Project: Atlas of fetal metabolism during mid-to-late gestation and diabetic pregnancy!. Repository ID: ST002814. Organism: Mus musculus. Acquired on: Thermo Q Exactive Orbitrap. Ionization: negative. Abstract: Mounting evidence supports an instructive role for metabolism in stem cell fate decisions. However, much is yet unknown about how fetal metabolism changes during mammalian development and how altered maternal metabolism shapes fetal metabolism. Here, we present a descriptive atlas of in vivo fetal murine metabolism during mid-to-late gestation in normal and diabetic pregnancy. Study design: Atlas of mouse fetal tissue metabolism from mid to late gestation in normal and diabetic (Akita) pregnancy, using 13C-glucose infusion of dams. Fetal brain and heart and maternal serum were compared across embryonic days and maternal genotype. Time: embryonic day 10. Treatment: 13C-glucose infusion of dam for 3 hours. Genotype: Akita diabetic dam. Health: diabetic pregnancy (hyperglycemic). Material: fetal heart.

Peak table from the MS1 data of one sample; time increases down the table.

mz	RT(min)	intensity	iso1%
166.0610	23.01	1.3e4	-
430.8198	23.01	1.3e4	-
182.9353	23.06	1.2e5	-
235.9536	23.06	6.4e4	-
194.9397	23.06	4.5e4	-
398.8732	23.06	3.0e4	-
208.9345	23.06	2.4e4	-
94.9689	23.06	2.4e4	-
94.9825	23.06	1.5e4	-
167.1183	23.06	1.3e4	-
182.8975	23.12	7.6e4	-
248.9734	23.12	4.1e4	-
184.9340	23.12	3.2e4	-
184.8937	23.12	2.5e4	-
105.9349	23.12	2.3e4	-
313.9314	23.12	2.2e4	-
163.1119	23.12	2.2e4	-
160.9108	23.12	2.0e4	-
420.8551	23.12	2.0e4	-
123.9011	23.12	1.9e4	-
158.9110	23.12	1.8e4	-
484.8798	23.12	1.5e4	-
167.0818	23.12	1.5e4	-
94.9919	23.17	2.3e5	-
411.0902	23.17	4.8e4	-
343.0637	23.17	4.0e4	-
120.0445	23.17	3.1e4	-
116.9335	23.17	2.0e4	-
182.9921	23.23	1.0e5	-
184.9896	23.23	3.3e4	-
458.8395	23.23	1.3e4	-
182.9262	23.28	2.3e4	-
166.0606	23.28	1.3e4	-
184.9876	23.35	3.8e4	-
94.9893	23.35	2.6e4	-
127.9472	23.35	1.6e4	-
380.8630	23.35	1.5e4	-
182.9898	23.41	1.2e5	-
184.9317	23.41	3.7e4	-
94.9695	23.41	2.5e4	-
